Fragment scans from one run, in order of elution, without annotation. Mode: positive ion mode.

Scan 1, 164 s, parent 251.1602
m/e & height \\
135.068 & 2 \\
136.076 & 3 \\
137.084 & 49 \\
138.087 & 4 \\
149.086 & 3 \\
163.102 & 4 \\
251.161 & 100 \\

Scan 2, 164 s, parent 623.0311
m/e & height \\
331.943 & 11 \\
393.964 & 19 \\
413.970 & 9 \\
415.965 & 11 \\
455.980 & 15 \\
475.989 & 20 \\
477.985 & 30 \\
540.004 & 76 \\
558.015 & 23 \\
623.030 & 100 \\

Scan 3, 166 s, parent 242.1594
m/e & height \\
70.035 & 7 \\
100.048 & 76 \\
105.044 & 11 \\
128.046 & 100 \\
129.048 & 6 \\
144.058 & 12 \\
196.152 & 4 \\
198.090 & 3 \\
224.093 & 4 \\
240.088 & 17 \\

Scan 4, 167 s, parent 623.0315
m/e & height \\
331.944 & 9 \\
393.964 & 16 \\
413.971 & 10 \\
415.966 & 10 \\
455.983 & 16 \\
475.990 & 15 \\
477.985 & 30 \\
540.004 & 81 \\
558.016 & 25 \\
623.032 & 100 \\

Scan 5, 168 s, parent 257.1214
m/e & height \\
105.043 & 100 \\
106.046 & 11 \\
110.046 & 14 \\
144.057 & 11 \\
170.075 & 8 \\
182.078 & 9 \\
184.094 & 20 \\
199.106 & 13 \\
241.117 & 16 \\
257.119 & 9 \\

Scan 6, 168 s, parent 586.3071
m/e & height \\
70.034 & 19 \\
86.067 & 15 \\
129.078 & 18 \\
199.090 & 52 \\
227.086 & 78 \\
243.118 & 37 \\
342.120 & 16 \\
358.188 & 100 \\
359.192 & 24 \\
473.220 & 16 \\

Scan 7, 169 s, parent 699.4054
m/e & height \\
86.068 & 22 \\
169.113 & 33 \\
171.093 & 20 \\
197.110 & 29 \\
272.148 & 100 \\
311.160 & 30 \\
337.140 & 42 \\
410.232 & 42 \\
428.245 & 20 \\
699.405 & 22 \\

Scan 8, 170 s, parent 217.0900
m/e & height \\
83.020 & 53 \\
101.033 & 20 \\
105.042 & 6 \\
111.018 & 69 \\
113.034 & 18 \\
127.051 & 21 \\
155.049 & 100 \\
156.052 & 7 \\
173.061 & 43 \\
217.090 & 10 \\

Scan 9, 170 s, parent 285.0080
m/e & height \\
65.008 & 4 \\
92.021 & 68 \\
93.025 & 5 \\
108.018 & 100 \\
109.021 & 4 \\
110.033 & 4 \\
129.992 & 10 \\
144.058 & 5 \\
155.989 & 78 \\
170.038 & 5 \\

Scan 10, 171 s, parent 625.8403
m/e & height \\
86.068 & 4 \\
157.111 & 8 \\
185.109 & 4 \\
286.127 & 3 \\
357.169 & 6 \\
397.239 & 3 \\
541.009 & 4 \\
622.029 & 24 \\
623.031 & 100 \\
624.036 & 19 \\

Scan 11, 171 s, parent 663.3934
m/e & height \\
86.031 & 45 \\
113.045 & 24 \\
114.028 & 24 \\
131.057 & 97 \\
201.105 & 59 \\
219.118 & 58 \\
331.186 & 50 \\
445.259 & 48 \\
463.275 & 35 \\
663.392 & 100 \\

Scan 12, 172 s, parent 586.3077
m/e & height \\
86.067 & 57 \\
116.045 & 29 \\
129.079 & 21 \\
201.106 & 61 \\
227.086 & 48 \\
229.103 & 100 \\
243.119 & 28 \\
342.192 & 44 \\
358.151 & 25 \\
471.236 & 21 \\

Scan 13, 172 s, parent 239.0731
m/e & height \\
91.026 & 10 \\
103.028 & 18 \\
105.042 & 27 \\
107.064 & 8 \\
120.056 & 100 \\
121.061 & 23 \\
135.020 & 9 \\
144.059 & 10 \\
151.017 & 8 \\
239.072 & 16 \\

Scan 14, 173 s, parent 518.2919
m/e & height \\
70.035 & 23 \\
86.068 & 43 \\
110.046 & 12 \\
116.045 & 100 \\
129.079 & 28 \\
229.138 & 18 \\
306.149 & 18 \\
514.258 & 80 \\
515.263 & 24 \\
518.292 & 50 \\

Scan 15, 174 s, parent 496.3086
m/e & height \\
70.035 & 11 \\
86.067 & 11 \\
116.045 & 20 \\
143.095 & 18 \\
183.130 & 100 \\
184.132 & 12 \\
211.127 & 56 \\
229.139 & 10 \\
268.151 & 12 \\
326.195 & 16 \\

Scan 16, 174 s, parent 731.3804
m/e & height \\
129.077 & 10 \\
326.195 & 11 \\
441.224 & 17 \\
452.193 & 11 \\
467.202 & 15 \\
469.219 & 100 \\
470.224 & 24 \\
487.232 & 12 \\
513.250 & 23 \\
731.377 & 44 \\

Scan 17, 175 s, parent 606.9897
m/e & height \\
86.068 & 52 \\
116.045 & 28 \\
129.078 & 21 \\
157.111 & 22 \\
201.105 & 34 \\
229.102 & 100 \\
286.128 & 26 \\
300.144 & 76 \\
496.774 & 25 \\
497.274 & 19 \\

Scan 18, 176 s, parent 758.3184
m/e & height \\
496.158 & 17 \\
498.172 & 43 \\
512.190 & 22 \\
514.201 & 15 \\
516.182 & 17 \\
540.186 & 100 \\
541.190 & 32 \\
542.201 & 63 \\
543.204 & 17 \\
758.318 & 69 \\

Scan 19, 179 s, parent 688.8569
m/e & height \\
86.067 & 73 \\
129.077 & 48 \\
182.062 & 31 \\
187.052 & 100 \\
201.104 & 24 \\
205.064 & 31 \\
229.102 & 37 \\
425.190 & 68 \\
469.220 & 70 \\
687.354 & 62 \\

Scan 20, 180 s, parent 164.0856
m/e & height \\
77.008 & 7 \\
79.024 & 16 \\
95.021 & 4 \\
103.027 & 28 \\
105.018 & 7 \\
105.043 & 100 \\
106.046 & 9 \\

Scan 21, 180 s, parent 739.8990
m/e & height \\
86.068 & 18 \\
229.103 & 44 \\
300.144 & 84 \\
301.148 & 14 \\
359.192 & 15 \\
385.237 & 18 \\
585.288 & 13 \\
622.028 & 23 \\
652.378 & 100 \\
653.382 & 33 \\

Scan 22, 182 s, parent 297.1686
m/e & height \\
126.001 & 7 \\
127.007 & 18 \\
144.058 & 7 \\
151.099 & 10 \\
183.093 & 68 \\
184.094 & 5 \\
185.079 & 52 \\
237.127 & 8 \\
277.147 & 6 \\
297.170 & 100 \\

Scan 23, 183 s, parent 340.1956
m/e & height \\
126.000 & 20 \\
127.008 & 50 \\
185.079 & 100 \\
186.083 & 12 \\
187.075 & 4 \\
237.126 & 13 \\
296.203 & 12 \\

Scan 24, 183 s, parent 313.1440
m/e & height \\
86.068 & 8 \\
105.042 & 7 \\
135.020 & 19 \\
144.058 & 90 \\
156.058 & 14 \\
161.075 & 31 \\
169.076 & 45 \\
199.069 & 100 \\
200.073 & 11 \\
313.142 & 50 \\

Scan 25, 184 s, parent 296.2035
m/e & height \\
105.043 & 100 \\
127.007 & 34 \\
137.040 & 12 \\
144.058 & 18 \\
183.093 & 13 \\
185.079 & 63 \\
222.089 & 24 \\
223.095 & 47 \\
224.097 & 16 \\
278.174 & 32 \\

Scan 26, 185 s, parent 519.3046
m/e & height \\
86.067 & 68 \\
116.045 & 23 \\
120.056 & 35 \\
129.078 & 100 \\
136.052 & 42 \\
165.033 & 25 \\
182.061 & 37 \\
284.166 & 42 \\
454.242 & 33 \\
495.365 & 23 \\

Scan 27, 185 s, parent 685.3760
m/e & height \\
183.129 & 42 \\
211.129 & 28 \\
243.119 & 44 \\
245.098 & 42 \\
312.144 & 45 \\
340.178 & 32 \\
342.194 & 70 \\
425.235 & 26 \\
471.279 & 72 \\
622.030 & 100 \\

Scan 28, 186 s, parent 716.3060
m/e & height \\
426.149 & 5 \\
454.146 & 12 \\
470.178 & 31 \\
471.181 & 7 \\
496.172 & 11 \\
498.174 & 100 \\
499.176 & 24 \\
500.178 & 6 \\
516.184 & 11 \\
716.306 & 31 \\

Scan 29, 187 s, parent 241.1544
m/e & height \\
79.024 & 2 \\
95.032 & 1 \\
103.026 & 5 \\
105.043 & 43 \\
106.046 & 3 \\
137.083 & 21 \\
138.086 & 2 \\
149.084 & 5 \\
150.093 & 7 \\
241.154 & 100 \\

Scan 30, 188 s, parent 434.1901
m/e & height \\
75.990 & 15 \\
127.087 & 16 \\
144.058 & 15 \\
159.063 & 100 \\
160.065 & 15 \\
162.000 & 31 \\
179.029 & 23 \\
202.108 & 11 \\
287.130 & 19 \\
359.154 & 11 \\

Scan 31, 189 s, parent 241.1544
m/e & height \\
79.025 & 7 \\
91.025 & 3 \\
103.027 & 7 \\
105.043 & 48 \\
131.062 & 5 \\
137.084 & 22 \\
144.058 & 4 \\
149.084 & 6 \\
150.093 & 10 \\
241.154 & 100 \\

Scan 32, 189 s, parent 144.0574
m/e & height \\
90.018 & 21 \\
91.027 & 26 \\
115.029 & 87 \\
117.032 & 70 \\
118.038 & 13 \\
127.029 & 12 \\
128.026 & 75 \\
129.022 & 15 \\
142.041 & 21 \\
144.057 & 100 \\

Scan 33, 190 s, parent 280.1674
m/e & height \\
137.084 & 100 \\
138.088 & 8 \\
143.050 & 3 \\
144.058 & 99 \\
145.062 & 10 \\
280.168 & 20 \\

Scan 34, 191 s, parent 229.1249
m/e & height \\
105.043 & 13 \\
140.026 & 27 \\
144.058 & 54 \\
151.017 & 14 \\
167.040 & 100 \\
168.059 & 20 \\
169.067 & 29 \\
170.076 & 19 \\
185.051 & 43 \\
212.125 & 20 \\

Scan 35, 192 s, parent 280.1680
m/e & height \\
117.045 & 6 \\
137.084 & 90 \\
138.086 & 3 \\
144.058 & 100 \\
145.062 & 6 \\
149.000 & 9 \\
153.017 & 12 \\
280.168 & 13 \\

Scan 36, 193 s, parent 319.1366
m/e & height \\
86.998 & 8 \\
103.027 & 5 \\
105.010 & 4 \\
105.043 & 64 \\
106.047 & 3 \\
133.008 & 43 \\
170.041 & 3 \\
187.104 & 100 \\
188.107 & 13 \\
319.137 & 69 \\

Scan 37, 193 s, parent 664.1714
m/e & height \\
129.078 & 17 \\
442.124 & 19 \\
452.110 & 39 \\
468.107 & 38 \\
470.122 & 29 \\
486.119 & 100 \\
487.124 & 27 \\
514.113 & 84 \\
515.116 & 22 \\
532.124 & 41 \\

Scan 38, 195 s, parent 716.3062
m/e & height \\
86.068 & 9 \\
120.055 & 8 \\
129.078 & 11 \\
470.177 & 28 \\
471.177 & 6 \\
472.156 & 12 \\
496.174 & 13 \\
498.173 & 100 \\
499.177 & 26 \\
716.306 & 29 \\

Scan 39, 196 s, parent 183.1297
m/e & height \\
69.002 & 9 \\
72.050 & 100 \\
91.026 & 11 \\
97.941 & 12 \\
113.938 & 4 \\
137.034 & 4 \\
158.953 & 4 \\

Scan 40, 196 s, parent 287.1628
m/e & height \\
103.027 & 5 \\
105.043 & 100 \\
106.047 & 6 \\
173.087 & 12 \\
183.093 & 10 \\
287.163 & 76 \\

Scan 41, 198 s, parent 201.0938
m/e & height \\
67.023 & 12 \\
71.019 & 9 \\
81.040 & 6 \\
91.026 & 26 \\
93.041 & 25 \\
95.022 & 7 \\
95.058 & 100 \\
109.074 & 24 \\
119.060 & 14 \\
137.073 & 9 \\

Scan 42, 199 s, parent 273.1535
m/e & height \\
91.026 & 7 \\
105.044 & 13 \\
127.007 & 13 \\
130.041 & 7 \\
137.073 & 7 \\
144.057 & 8 \\
199.069 & 22 \\
227.103 & 22 \\
232.097 & 100 \\
273.155 & 54 \\

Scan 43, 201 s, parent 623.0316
m/e & height \\
393.963 & 16 \\
413.971 & 11 \\
415.966 & 11 \\
455.981 & 13 \\
475.989 & 15 \\
477.985 & 31 \\
540.004 & 80 \\
541.005 & 10 \\
558.015 & 25 \\
623.031 & 100 \\

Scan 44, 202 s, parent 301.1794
m/e & height \\
83.031 & 3 \\
103.027 & 4 \\
105.043 & 79 \\
106.047 & 7 \\
187.104 & 29 \\
188.107 & 3 \\
197.110 & 7 \\
301.179 & 100 \\

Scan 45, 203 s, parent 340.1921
m/e & height \\
83.031 & 5 \\
144.058 & 100 \\
145.062 & 10 \\
197.110 & 77 \\
198.113 & 7 \\
340.191 & 13 \\

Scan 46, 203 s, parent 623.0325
m/e & height \\
393.965 & 17 \\
413.969 & 11 \\
415.967 & 11 \\
455.983 & 14 \\
475.989 & 18 \\
477.986 & 27 \\
540.004 & 80 \\
541.005 & 9 \\
558.015 & 27 \\
623.032 & 100 \\

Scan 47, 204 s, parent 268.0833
m/e & height \\
149.025 & 62 \\
162.034 & 60 \\
178.058 & 20 \\
179.065 & 52 \\
194.078 & 27 \\
207.063 & 53 \\
222.075 & 29 \\
223.059 & 71 \\
240.087 & 100 \\
268.083 & 31 \\

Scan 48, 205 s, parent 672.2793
m/e & height \\
227.032 & 4 \\
426.150 & 38 \\
427.152 & 10 \\
452.151 & 9 \\
454.146 & 100 \\
455.148 & 26 \\
456.147 & 4 \\
472.158 & 12 \\
672.277 & 16 \\

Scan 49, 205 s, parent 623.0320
m/e & height \\
331.943 & 7 \\
393.963 & 14 \\
413.969 & 9 \\
415.966 & 10 \\
455.982 & 13 \\
475.989 & 15 \\
477.985 & 30 \\
540.004 & 81 \\
558.015 & 25 \\
623.032 & 100 \\

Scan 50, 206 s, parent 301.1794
m/e & height \\
79.025 & 3 \\
103.027 & 5 \\
105.043 & 91 \\
106.047 & 7 \\
187.104 & 12 \\
197.110 & 11 \\
301.179 & 100 \\

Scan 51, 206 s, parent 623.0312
m/e & height \\
393.963 & 20 \\
413.970 & 11 \\
415.966 & 11 \\
455.982 & 14 \\
475.989 & 16 \\
477.986 & 32 \\
540.003 & 81 \\
541.008 & 7 \\
558.015 & 26 \\
623.031 & 100 \\

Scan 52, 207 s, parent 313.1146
m/e & height \\
105.043 & 23 \\
131.024 & 18 \\
135.020 & 75 \\
144.058 & 16 \\
161.075 & 100 \\
162.078 & 21 \\
184.076 & 25 \\
241.023 & 17 \\
294.194 & 73 \\
295.193 & 22 \\

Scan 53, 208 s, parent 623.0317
m/e & height \\
393.963 & 17 \\
413.972 & 10 \\
415.965 & 10 \\
455.983 & 16 \\
475.989 & 19 \\
477.984 & 32 \\
540.004 & 93 \\
541.007 & 10 \\
558.016 & 25 \\
623.031 & 100 \\

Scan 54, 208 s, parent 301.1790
m/e & height \\
79.024 & 4 \\
103.028 & 3 \\
105.043 & 70 \\
106.046 & 8 \\
144.059 & 10 \\
187.103 & 11 \\
197.109 & 10 \\
210.117 & 3 \\
231.097 & 5 \\
301.179 & 100 \\

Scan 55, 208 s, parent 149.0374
m/e & height \\
77.008 & 19 \\
95.021 & 8 \\
102.019 & 4 \\
103.027 & 100 \\
104.030 & 9 \\
105.019 & 16 \\
131.025 & 19 \\

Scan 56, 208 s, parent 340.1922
m/e & height \\
105.043 & 13 \\
144.058 & 100 \\
145.075 & 4 \\
197.110 & 42 \\
228.086 & 8 \\
255.100 & 15 \\
261.084 & 5 \\
325.145 & 8 \\
338.197 & 6 \\
340.188 & 5 \\

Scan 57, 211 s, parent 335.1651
m/e & height \\
79.025 & 2 \\
103.027 & 6 \\
105.043 & 47 \\
106.047 & 4 \\
107.023 & 2 \\
131.025 & 2 \\
187.104 & 18 \\
231.097 & 6 \\
244.106 & 3 \\
335.166 & 100 \\

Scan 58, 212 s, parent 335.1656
m/e & height \\
79.024 & 5 \\
83.031 & 3 \\
103.028 & 10 \\
105.043 & 79 \\
106.047 & 6 \\
131.025 & 3 \\
187.104 & 22 \\
231.097 & 7 \\
244.105 & 4 \\
335.166 & 100 \\

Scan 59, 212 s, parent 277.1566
m/e & height \\
79.024 & 3 \\
103.027 & 6 \\
105.043 & 100 \\
106.046 & 7 \\
173.087 & 9 \\
277.157 & 69 \\

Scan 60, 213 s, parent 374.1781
m/e & height \\
131.025 & 3 \\
144.058 & 100 \\
145.061 & 9 \\
231.097 & 94 \\
232.099 & 11 \\
374.178 & 16 \\

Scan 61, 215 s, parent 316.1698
m/e & height \\
105.043 & 21 \\
117.044 & 4 \\
143.050 & 3 \\
144.058 & 100 \\
145.061 & 10 \\
173.087 & 50 \\
174.091 & 5 \\
316.170 & 4 \\

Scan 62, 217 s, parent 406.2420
m/e & height \\
103.027 & 6 \\
105.042 & 6 \\
131.025 & 97 \\
132.029 & 9 \\
144.058 & 8 \\
188.088 & 100 \\
189.093 & 16 \\
202.106 & 15 \\
404.213 & 7 \\
406.242 & 20 \\

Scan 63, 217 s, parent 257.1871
m/e & height \\
79.024 & 3 \\
83.033 & 3 \\
103.027 & 10 \\
105.043 & 100 \\
106.046 & 7 \\
153.116 & 5 \\
187.104 & 72 \\
188.106 & 8 \\
240.161 & 3 \\
257.188 & 98 \\

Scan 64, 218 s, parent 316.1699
m/e & height \\
86.067 & 13 \\
103.030 & 7 \\
105.043 & 39 \\
121.040 & 8 \\
132.079 & 8 \\
144.058 & 100 \\
170.075 & 12 \\
173.086 & 38 \\
174.093 & 8 \\
270.173 & 7 \\

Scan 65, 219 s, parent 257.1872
m/e & height \\
79.024 & 4 \\
83.032 & 3 \\
103.028 & 6 \\
105.043 & 100 \\
106.046 & 5 \\
153.117 & 9 \\
187.104 & 26 \\
188.104 & 4 \\
257.187 & 92 \\

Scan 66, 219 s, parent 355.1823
m/e & height \\
144.058 & 100 \\
145.061 & 12 \\
212.101 & 11 \\
252.099 & 4 \\
355.182 & 4 \\

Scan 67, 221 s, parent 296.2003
m/e & height \\
83.031 & 5 \\
105.041 & 4 \\
144.058 & 100 \\
145.061 & 10 \\
153.117 & 86 \\
154.122 & 6 \\
213.128 & 5 \\
254.104 & 30 \\
294.186 & 5 \\
296.197 & 9 \\

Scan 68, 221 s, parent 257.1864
m/e & height \\
83.032 & 8 \\
103.028 & 8 \\
105.042 & 94 \\
107.058 & 7 \\
130.978 & 10 \\
137.071 & 9 \\
153.117 & 12 \\
186.081 & 9 \\
187.103 & 19 \\
257.187 & 100 \\

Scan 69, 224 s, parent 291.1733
m/e & height \\
79.024 & 3 \\
103.027 & 4 \\
105.043 & 87 \\
106.046 & 8 \\
187.104 & 14 \\
291.173 & 100 \\

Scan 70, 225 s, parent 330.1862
m/e & height \\
105.043 & 23 \\
143.050 & 4 \\
144.058 & 100 \\
145.061 & 10 \\
187.104 & 85 \\
188.107 & 8 \\
330.186 & 11 \\

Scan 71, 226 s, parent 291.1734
m/e & height \\
79.024 & 6 \\
103.027 & 3 \\
105.043 & 95 \\
106.047 & 9 \\
109.074 & 4 \\
121.076 & 3 \\
144.057 & 6 \\
161.039 & 10 \\
187.105 & 13 \\
291.173 & 100 \\

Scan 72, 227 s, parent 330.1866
m/e & height \\
105.042 & 19 \\
143.050 & 6 \\
144.058 & 100 \\
145.062 & 12 \\
187.104 & 76 \\
188.107 & 6 \\
328.168 & 3 \\
330.186 & 13 \\

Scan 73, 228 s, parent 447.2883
m/e & height \\
86.068 & 1 \\
105.043 & 2 \\
123.030 & 1 \\
144.058 & 2 \\
187.104 & 6 \\
188.108 & 2 \\
301.181 & 1 \\
402.241 & 1 \\
432.297 & 1 \\
447.288 & 100 \\

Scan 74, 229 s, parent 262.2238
m/e & height \\
88.047 & 16 \\
109.038 & 4 \\
118.061 & 5 \\
127.007 & 12 \\
136.988 & 4 \\
214.200 & 100 \\
215.204 & 12 \\
244.209 & 6 \\
262.223 & 20 \\

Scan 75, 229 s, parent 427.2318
m/e & height \\
105.043 & 8 \\
118.062 & 13 \\
144.058 & 100 \\
145.060 & 9 \\
179.014 & 38 \\
284.151 & 65 \\
285.157 & 15 \\
369.186 & 5 \\
387.196 & 5 \\
427.234 & 10 \\

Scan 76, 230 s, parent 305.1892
m/e & height \\
103.027 & 3 \\
105.043 & 54 \\
106.046 & 3 \\
110.057 & 3 \\
201.120 & 13 \\
214.130 & 2 \\
305.189 & 100 \\

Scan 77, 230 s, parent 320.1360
m/e & height \\
86.069 & 4 \\
103.029 & 5 \\
105.043 & 100 \\
106.047 & 7 \\
144.056 & 5 \\
168.059 & 7 \\
169.066 & 6 \\
216.066 & 6 \\
273.138 & 22 \\
320.136 & 64 \\

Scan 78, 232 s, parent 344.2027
m/e & height \\
105.043 & 14 \\
144.058 & 94 \\
145.062 & 8 \\
201.120 & 100 \\
202.124 & 11 \\
344.202 & 22 \\

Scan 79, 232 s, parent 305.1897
m/e & height \\
79.025 & 3 \\
103.026 & 3 \\
105.043 & 61 \\
106.046 & 6 \\
110.057 & 4 \\
171.060 & 2 \\
201.121 & 14 \\
305.189 & 100 \\

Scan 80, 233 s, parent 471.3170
m/e & height \\
142.099 & 10 \\
144.058 & 100 \\
145.062 & 13 \\
212.147 & 8 \\
270.192 & 7 \\
328.238 & 12 \\
340.238 & 56 \\
341.240 & 14 \\
469.273 & 11 \\
471.318 & 27 \\

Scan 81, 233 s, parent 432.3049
m/e & height \\
105.043 & 45 \\
106.047 & 6 \\
192.083 & 17 \\
216.158 & 23 \\
234.170 & 46 \\
235.173 & 9 \\
262.166 & 10 \\
276.183 & 12 \\
374.261 & 5 \\
432.305 & 100 \\

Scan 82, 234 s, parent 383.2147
m/e & height \\
97.048 & 21 \\
105.043 & 4 \\
144.058 & 100 \\
145.061 & 12 \\
240.134 & 37 \\
241.136 & 7 \\
383.214 & 25 \\

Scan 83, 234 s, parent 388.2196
m/e & height \\
95.057 & 4 \\
103.026 & 7 \\
105.043 & 84 \\
106.046 & 5 \\
144.058 & 3 \\
266.138 & 10 \\
284.159 & 4 \\
327.173 & 4 \\
388.220 & 100 \\

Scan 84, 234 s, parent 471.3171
m/e & height \\
143.051 & 3 \\
144.058 & 100 \\
145.061 & 12 \\
212.147 & 6 \\
328.237 & 15 \\
329.240 & 3 \\
340.240 & 30 \\
341.242 & 8 \\
469.273 & 8 \\
471.316 & 12 \\

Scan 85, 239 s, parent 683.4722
m/e & height \\
86.068 & 3 \\
351.190 & 5 \\
353.221 & 100 \\
354.222 & 21 \\
355.224 & 4 \\
369.186 & 6 \\
375.205 & 5 \\
387.197 & 6 \\
622.027 & 27 \\
623.029 & 4 \\

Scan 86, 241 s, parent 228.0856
m/e & height \\
141.047 & 9 \\
142.051 & 4 \\
167.052 & 31 \\
168.060 & 94 \\
169.067 & 18 \\
184.092 & 3 \\
196.057 & 23 \\
198.073 & 4 \\
228.086 & 100 \\

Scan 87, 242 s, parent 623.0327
m/e & height \\
393.963 & 16 \\
413.971 & 13 \\
415.966 & 14 \\
455.981 & 14 \\
475.990 & 17 \\
477.984 & 32 \\
540.004 & 85 \\
541.008 & 10 \\
558.014 & 29 \\
623.031 & 100 \\

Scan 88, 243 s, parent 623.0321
m/e & height \\
192.083 & 13 \\
393.964 & 24 \\
413.969 & 14 \\
455.982 & 17 \\
475.990 & 21 \\
477.984 & 33 \\
540.003 & 87 \\
541.005 & 12 \\
558.014 & 29 \\
623.031 & 100 \\

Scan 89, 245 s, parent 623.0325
m/e & height \\
192.084 & 14 \\
393.963 & 19 \\
413.970 & 13 \\
415.966 & 12 \\
455.983 & 17 \\
475.990 & 17 \\
477.984 & 31 \\
540.004 & 89 \\
558.015 & 30 \\
623.031 & 100 \\

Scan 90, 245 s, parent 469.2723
m/e & height \\
105.043 & 18 \\
123.056 & 5 \\
134.072 & 12 \\
144.058 & 33 \\
301.181 & 8 \\
327.204 & 5 \\
341.149 & 20 \\
342.149 & 5 \\
467.271 & 5 \\
469.272 & 100 \\

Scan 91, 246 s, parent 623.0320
m/e & height \\
331.944 & 13 \\
393.963 & 21 \\
413.971 & 15 \\
415.966 & 13 \\
455.983 & 17 \\
475.988 & 20 \\
477.984 & 36 \\
540.003 & 90 \\
558.014 & 31 \\
623.033 & 100 \\

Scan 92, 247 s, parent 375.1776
m/e & height \\
143.050 & 3 \\
144.058 & 100 \\
145.062 & 10 \\
232.096 & 38 \\
233.100 & 9 \\
375.176 & 4 \\

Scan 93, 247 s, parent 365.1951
m/e & height \\
86.068 & 2 \\
105.043 & 35 \\
106.045 & 3 \\
161.111 & 4 \\
200.113 & 11 \\
213.122 & 8 \\
214.130 & 4 \\
261.128 & 6 \\
317.191 & 2 \\
365.196 & 100 \\

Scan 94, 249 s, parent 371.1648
m/e & height \\
105.042 & 4 \\
133.079 & 2 \\
144.057 & 12 \\
145.063 & 2 \\
229.152 & 14 \\
230.156 & 4 \\
232.097 & 2 \\
368.414 & 12 \\
369.421 & 6 \\
371.164 & 100 \\

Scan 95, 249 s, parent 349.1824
m/e & height \\
103.027 & 20 \\
131.025 & 100 \\
132.029 & 10 \\
202.104 & 11 \\
219.130 & 6 \\

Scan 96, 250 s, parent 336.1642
m/e & height \\
79.024 & 3 \\
103.027 & 6 \\
105.043 & 90 \\
106.047 & 6 \\
232.096 & 16 \\
233.100 & 3 \\
336.165 & 100 \\

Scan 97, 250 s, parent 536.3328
m/e & height \\
104.080 & 21 \\
184.054 & 100 \\
185.058 & 5 \\
500.308 & 4 \\
518.321 & 20 \\
519.325 & 7 \\

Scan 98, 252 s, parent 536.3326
m/e & height \\
104.080 & 26 \\
124.975 & 7 \\
184.054 & 100 \\
185.057 & 5 \\
258.098 & 4 \\
500.309 & 4 \\
518.321 & 21 \\
519.322 & 7 \\

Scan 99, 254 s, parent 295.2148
m/e & height \\
79.025 & 41 \\
91.026 & 24 \\
93.041 & 29 \\
95.057 & 45 \\
105.043 & 100 \\
107.059 & 25 \\
119.060 & 36 \\
133.078 & 33 \\
147.094 & 25 \\
261.100 & 32 \\

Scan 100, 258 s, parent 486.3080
m/e & height \\
88.010 & 4 \\
105.044 & 11 \\
121.076 & 4 \\
144.058 & 43 \\
325.215 & 5 \\
343.229 & 100 \\
344.233 & 27 \\
483.286 & 5 \\
484.294 & 5 \\
486.307 & 77 \\

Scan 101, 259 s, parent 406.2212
m/e & height \\
105.043 & 17 \\
144.058 & 82 \\
145.061 & 7 \\
159.070 & 3 \\
236.126 & 5 \\
263.140 & 100 \\
264.145 & 20 \\
406.222 & 38 \\

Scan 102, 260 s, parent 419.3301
m/e & height \\
105.043 & 7 \\
144.058 & 49 \\
145.061 & 4 \\
277.157 & 100 \\
278.161 & 17 \\

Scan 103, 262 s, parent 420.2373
m/e & height \\
89.012 & 5 \\
105.044 & 15 \\
106.043 & 5 \\
144.058 & 56 \\
145.063 & 8 \\
245.198 & 6 \\
277.157 & 100 \\
278.161 & 20 \\
369.187 & 6 \\
420.237 & 35 \\

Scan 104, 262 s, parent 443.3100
m/e & height \\
86.067 & 52 \\
109.075 & 5 \\
130.062 & 5 \\
132.078 & 100 \\
133.080 & 7 \\
175.093 & 6 \\
351.172 & 6 \\
381.308 & 6 \\
411.317 & 12 \\
429.334 & 11 \\

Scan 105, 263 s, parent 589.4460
m/e & height \\
95.058 & 9 \\
125.071 & 29 \\
137.073 & 18 \\
181.103 & 10 \\
249.207 & 18 \\
259.192 & 9 \\
277.203 & 100 \\
278.207 & 14 \\
295.214 & 24 \\
335.211 & 11 \\

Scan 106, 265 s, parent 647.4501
m/e & height \\
144.056 & 8 \\
159.071 & 5 \\
236.075 & 5 \\
325.225 & 14 \\
333.192 & 19 \\
335.209 & 100 \\
336.213 & 20 \\
342.294 & 6 \\
645.360 & 4 \\
645.388 & 5 \\

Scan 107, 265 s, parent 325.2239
m/e & height \\
81.041 & 9 \\
95.056 & 14 \\
107.059 & 15 \\
127.011 & 13 \\
133.078 & 13 \\
147.094 & 13 \\
157.079 & 11 \\
211.093 & 9 \\
281.140 & 11 \\
325.226 & 100 \\

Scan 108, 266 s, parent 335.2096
m/e & height \\
83.055 & 9 \\
105.042 & 12 \\
107.061 & 9 \\
135.093 & 8 \\
151.054 & 11 \\
169.080 & 11 \\
269.173 & 9 \\
303.224 & 9 \\
333.192 & 26 \\
335.208 & 100 \\

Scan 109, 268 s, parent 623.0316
m/e & height \\
393.963 & 11 \\
413.972 & 8 \\
415.965 & 7 \\
455.982 & 10 \\
475.989 & 12 \\
477.985 & 20 \\
540.004 & 53 \\
558.015 & 18 \\
621.418 & 100 \\
623.032 & 65 \\

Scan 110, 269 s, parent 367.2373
m/e & height \\
105.041 & 6 \\
109.078 & 3 \\
124.997 & 3 \\
144.057 & 7 \\
151.057 & 5 \\
365.196 & 4 \\
365.242 & 5 \\
367.236 & 100 \\

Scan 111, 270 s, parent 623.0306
m/e & height \\
393.963 & 17 \\
413.970 & 11 \\
415.966 & 10 \\
455.982 & 14 \\
475.989 & 17 \\
477.987 & 32 \\
540.004 & 86 \\
558.016 & 26 \\
621.419 & 72 \\
623.032 & 100 \\

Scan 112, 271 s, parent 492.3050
m/e & height \\
86.068 & 4 \\
104.080 & 26 \\
124.975 & 6 \\
184.054 & 100 \\
185.058 & 6 \\
309.228 & 3 \\
474.292 & 5 \\
492.304 & 12 \\

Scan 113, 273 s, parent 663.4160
m/e & height \\
223.047 & 15 \\
241.060 & 26 \\
259.071 & 28 \\
333.166 & 9 \\
335.210 & 11 \\
351.175 & 72 \\
352.178 & 15 \\
369.186 & 100 \\
370.191 & 22 \\
663.415 & 12 \\

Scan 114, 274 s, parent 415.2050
m/e & height \\
91.027 & 5 \\
105.042 & 3 \\
107.059 & 12 \\
119.060 & 100 \\
120.064 & 10 \\
130.063 & 4 \\
135.057 & 16 \\
262.166 & 4 \\

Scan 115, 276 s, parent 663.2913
m/e & height \\
154.988 & 23 \\
173.001 & 4 \\
211.020 & 4 \\
229.031 & 6 \\
234.960 & 4 \\
290.989 & 4 \\
335.208 & 4 \\
337.264 & 100 \\
338.267 & 26 \\
349.227 & 4 \\

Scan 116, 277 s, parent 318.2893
m/e & height \\
95.057 & 10 \\
252.254 & 20 \\
254.269 & 15 \\
256.249 & 6 \\
264.254 & 31 \\
270.266 & 33 \\
282.266 & 100 \\
283.269 & 14 \\
300.278 & 40 \\
318.289 & 18 \\

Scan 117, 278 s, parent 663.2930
m/e & height \\
98.957 & 5 \\
154.989 & 23 \\
173.000 & 7 \\
229.032 & 7 \\
282.268 & 7 \\
300.282 & 8 \\
318.291 & 49 \\
319.291 & 9 \\
337.264 & 100 \\
338.267 & 24 \\

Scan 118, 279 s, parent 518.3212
m/e & height \\
86.067 & 4 \\
104.080 & 22 \\
124.975 & 6 \\
184.054 & 100 \\
185.058 & 7 \\
500.309 & 5 \\
518.320 & 17 \\

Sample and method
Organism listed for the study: Several mushrooms species
Mass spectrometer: impact HD
Setting: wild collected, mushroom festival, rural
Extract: methanol
Material: mushroom fruiting body tissue
Data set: Mount Pisgah Mushrooms 2019 Samples
